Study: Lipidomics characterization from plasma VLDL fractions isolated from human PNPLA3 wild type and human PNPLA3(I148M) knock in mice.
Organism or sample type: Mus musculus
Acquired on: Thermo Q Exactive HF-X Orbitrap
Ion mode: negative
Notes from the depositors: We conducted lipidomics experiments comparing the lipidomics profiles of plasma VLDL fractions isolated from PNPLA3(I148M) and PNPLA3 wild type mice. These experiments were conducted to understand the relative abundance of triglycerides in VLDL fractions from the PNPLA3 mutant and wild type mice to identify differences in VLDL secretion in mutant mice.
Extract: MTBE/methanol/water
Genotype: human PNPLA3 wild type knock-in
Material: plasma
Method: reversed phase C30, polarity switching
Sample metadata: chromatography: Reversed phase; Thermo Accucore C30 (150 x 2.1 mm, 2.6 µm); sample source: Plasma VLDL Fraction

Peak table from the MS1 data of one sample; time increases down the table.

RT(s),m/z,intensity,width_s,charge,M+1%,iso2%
1694,229.051,5.3e4,7,-,-,-
1695,248.938,6.5e4,14,-,-,-
1696,250.160,4.3e4,37,-,-,-
1697,248.954,1.7e5,15,-,-,-
1697,235.933,4.8e4,18,-,-,-
1698,224.916,9.7e4,16,-,-,-
1700,356.914,4.6e4,16,-,-,-
1701,325.185,5.9e4,89,-,-,-
1703,281.084,5.6e4,17,-,-,-
1707,235.919,5.2e4,18,-,-,-
1707,267.919,4.6e4,16,-,-,-
1708,265.071,5.9e4,36,-,-,-
1708,232.932,4.9e4,7,-,-,-
1709,229.051,5.2e4,6,-,-,-
1710,237.931,4.8e4,15,-,-,-
1716,331.973,4.9e4,20,-,-,-
1717,284.943,4.6e4,16,-,-,-
1720,214.879,5.5e4,50,-,-,-
1720,249.964,5.4e4,10,-,-,-
1721,215.868,7.5e4,11,-,-,-
1721,225.897,6.4e4,16,-,-,-
1721,239.067,5.0e4,5,-,-,-
1722,248.941,1.6e5,83,-,-,-
1722,248.730,7.1e4,6,-,-,-
1722,249.214,4.8e4,9,-,-,-
1722,301.526,4.5e4,16,-,-,-
1726,248.949,1.4e5,13,-,-,-
1728,249.051,1.5e5,5,-,-,-
1729,248.938,1.4e5,20,-,-,-
1729,258.916,4.6e4,9,-,-,-
1729,326.904,4.3e4,8,-,-,-
1731,303.913,4.6e4,27,-,-,-
1732,212.979,4.8e4,11,-,-,-
1734,249.964,5.4e4,6,-,-,-
